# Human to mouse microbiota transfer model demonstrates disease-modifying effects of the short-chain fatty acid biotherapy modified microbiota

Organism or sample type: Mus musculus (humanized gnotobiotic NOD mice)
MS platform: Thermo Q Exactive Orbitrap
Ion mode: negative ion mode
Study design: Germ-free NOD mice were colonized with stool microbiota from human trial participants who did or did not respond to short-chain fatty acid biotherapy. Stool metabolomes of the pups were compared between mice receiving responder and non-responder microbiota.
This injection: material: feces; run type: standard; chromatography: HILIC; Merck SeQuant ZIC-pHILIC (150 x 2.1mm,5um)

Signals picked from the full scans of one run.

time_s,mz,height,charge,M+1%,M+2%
451,149.024,4.5e4,-,-,-
452,145.051,1.0e5,-,-,-
452,147.066,8.5e4,-,-,-
452,131.036,7.8e4,-,-,-
452,124.051,7.5e4,-,-,-
452,120.057,7.3e4,-,-,-
452,143.035,6.6e4,-,-,-
452,123.056,4.7e4,-,-,-
452,187.061,4.4e4,-,-,-
452,334.878,3.4e4,-,-,-
452,505.991,3.0e4,-,-,-
453,384.996,7.4e4,-,-,-
453,425.844,4.8e4,-,-,-
453,123.989,3.5e4,-,-,-
453,206.940,3.5e4,-,-,-
453,225.172,3.2e4,-,-,-
454,601.062,1.3e5,1,34,-
454,399.012,9.9e4,-,-,-
454,718.758,6.7e4,-,-,-
454,380.961,5.1e4,-,-,-
454,734.733,4.6e4,-,-,-
454,419.874,4.5e4,-,-,-
454,173.046,3.5e4,-,-,-
455,401.009,5.5e4,-,-,-
455,149.006,5.1e4,-,-,-
455,295.907,4.1e4,-,-,-
455,114.902,3.2e4,-,-,-
456,301.064,1.4e5,-,-,-
456,214.833,6.2e4,-,-,-
456,178.998,5.9e4,-,-,-
456,611.955,3.7e4,-,-,-
456,742.501,3.3e4,-,-,-
456,220.936,3.2e4,-,-,-
456,605.083,3.2e4,-,-,-
456,503.822,3.0e4,-,-,-
457,91.022,8.4e4,-,-,-
457,523.939,3.1e4,-,-,-
458,300.968,1.3e5,-,-,-
458,111.045,3.1e4,-,-,-
459,590.812,5.5e4,-,-,-
459,450.841,4.9e4,-,-,-
459,155.035,4.5e4,-,-,-
459,103.015,3.5e4,-,-,-
459,622.753,3.0e4,-,-,-
460,301.082,1.2e5,-,-,-
460,301.102,9.9e4,-,-,-
460,317.030,8.4e4,-,-,-
460,100.974,3.1e4,-,-,-
462,163.062,3.2e4,-,-,-
462,436.844,3.2e4,-,-,-
463,150.989,7.8e4,-,-,-
463,401.870,6.1e4,-,-,-
463,169.999,5.1e4,-,-,-
463,163.040,3.2e4,-,-,-
463,236.005,3.0e4,-,-,-
464,458.828,4.2e4,-,-,-
465,132.012,7.1e4,-,-,-
465,190.981,4.9e4,-,-,-
465,470.838,3.5e4,-,-,-
466,148.040,1.2e5,-,-,-
466,170.997,7.6e4,-,-,-
466,300.966,6.0e4,-,-,-
466,646.781,3.5e4,-,-,-
466,100.997,3.3e4,-,-,-
467,372.878,4.6e4,-,-,-
467,221.030,3.0e4,-,-,-
468,652.788,4.9e4,-,-,-
468,344.855,4.4e4,-,-,-
468,389.875,3.9e4,-,-,-
468,326.851,3.8e4,-,-,-
468,353.888,3.5e4,-,-,-
468,406.869,3.5e4,-,-,-
468,946.659,3.4e4,-,-,-
469,355.872,9.3e4,-,-,-
469,117.056,6.7e4,-,-,-
469,405.846,5.2e4,-,-,-
469,320.902,4.0e4,-,-,-
469,556.792,3.8e4,-,-,-
469,366.844,3.1e4,-,-,-
470,291.895,1.3e5,-,-,-
470,122.025,5.6e4,-,-,-
470,110.025,3.6e4,-,-,-
470,386.237,3.3e4,-,-,-
470,118.958,3.1e4,-,-,-
471,840.696,6.0e4,-,-,-
471,640.776,3.5e4,-,-,-
471,99.009,3.2e4,-,-,-
472,611.954,3.7e4,-,-,-
472,589.910,3.5e4,-,-,-
473,352.864,8.2e4,-,-,-
473,133.992,3.7e4,-,-,-
473,288.897,3.6e4,-,-,-
473,662.758,3.1e4,-,-,-
473,534.813,3.0e4,-,-,-
474,367.881,1.4e5,-,-,-
474,258.909,5.7e4,-,-,-
474,314.900,3.5e4,-,-,-
474,505.990,3.2e4,-,-,-
475,540.814,6.0e4,-,-,-
475,100.974,3.1e4,-,-,-
475,110.996,3.0e4,-,-,-
476,824.724,1.0e5,-,-,-
476,206.911,3.1e4,-,-,-
476,646.777,3.0e4,-,-,-
477,301.064,5.0e4,-,-,-
477,503.823,4.5e4,-,-,-
477,227.092,3.6e4,-,-,-
478,311.892,9.3e4,-,-,-
478,408.854,9.2e4,-,-,-
478,364.873,9.0e4,-,-,-
478,930.685,4.6e4,-,-,-
478,185.971,3.4e4,-,-,-
479,397.860,9.6e4,-,-,-
479,417.856,6.5e4,-,-,-
479,299.882,3.3e4,-,-,-
480,375.868,6.4e4,-,-,-
480,368.870,4.5e4,-,-,-
480,138.056,3.2e4,-,-,-
481,344.877,1.3e5,-,-,-
481,462.868,5.2e4,-,-,-
482,116.928,1.5e5,-,-,-
482,105.936,1.4e5,-,-,-
482,107.036,1.2e5,-,-,-
482,109.041,1.1e5,-,-,-
482,163.062,6.4e4,-,-,-
482,111.020,4.6e4,-,-,-
482,131.035,4.2e4,-,-,-
482,124.052,3.5e4,-,-,-
482,248.973,3.4e4,-,-,-
482,123.056,3.2e4,-,-,-
484,146.025,3.8e4,-,-,-
485,361.869,3.0e4,-,-,-
486,259.061,4.5e4,-,-,-
487,223.798,4.2e4,-,-,-
488,192.067,8.0e4,-,-,-
488,316.045,3.1e4,-,-,-
488,395.854,3.0e4,-,-,-
489,210.077,1.3e5,-,-,-
489,400.929,4.2e4,-,-,-
489,170.101,3.6e4,-,-,-
489,442.920,3.5e4,-,-,-
490,95.980,1.2e5,-,-,-
490,184.960,3.1e4,-,-,-
490,206.940,3.1e4,-,-,-
491,166.039,3.6e4,-,-,-
491,116.043,3.1e4,-,-,-
491,512.969,3.0e4,-,-,-
492,530.980,1.2e5,-,-,-
492,574.970,6.4e4,-,-,-
492,280.063,5.0e4,-,-,-
492,125.045,4.5e4,-,-,-
492,135.971,4.0e4,-,-,-
492,451.295,3.8e4,-,-,-
492,559.124,3.8e4,-,-,-
492,658.951,3.4e4,-,-,-
493,321.077,1.2e5,-,-,-
493,197.011,1.1e5,-,-,-
493,164.019,8.0e4,-,-,-
493,343.036,7.3e4,-,-,-
493,400.997,7.1e4,-,-,-
493,196.037,4.3e4,-,-,-
493,303.084,4.1e4,-,-,-
493,184.005,3.9e4,-,-,-
494,469.006,8.5e4,-,-,-
494,323.050,7.5e4,-,-,-
494,506.961,6.0e4,-,-,-
494,259.083,4.7e4,-,-,-
494,156.067,4.1e4,-,-,-
494,524.962,3.9e4,-,-,-
494,537.145,3.9e4,-,-,-
494,261.137,3.4e4,-,-,-
495,596.952,1.5e5,-,-,-
495,339.002,4.7e4,-,-,-
495,122.033,4.1e4,-,-,-
495,198.039,4.0e4,-,-,-
495,187.010,3.8e4,-,-,-
495,484.976,3.5e4,-,-,-
496,425.017,1.4e5,-,-,-
496,127.897,1.1e5,-,-,-
496,453.913,6.0e4,-,-,-
496,410.825,4.9e4,-,-,-
496,420.107,4.8e4,-,-,-
496,165.056,4.6e4,-,-,-
496,552.987,4.6e4,-,-,-
497,123.008,1.3e5,-,-,-
497,363.042,8.2e4,-,-,-
497,537.288,8.2e4,-,-,-
497,392.945,8.1e4,-,-,-
497,702.914,5.1e4,-,-,-
497,125.051,4.7e4,-,-,-
497,322.078,4.1e4,-,-,-
497,222.158,3.9e4,-,-,-
497,543.968,3.6e4,-,-,-
497,337.004,3.6e4,-,-,-
497,116.050,3.6e4,-,-,-
498,197.070,1.4e5,-,-,-
498,182.022,1.3e5,-,-,-
498,197.081,1.0e5,-,-,-
498,612.923,6.3e4,-,-,-
498,320.057,6.2e4,-,-,-
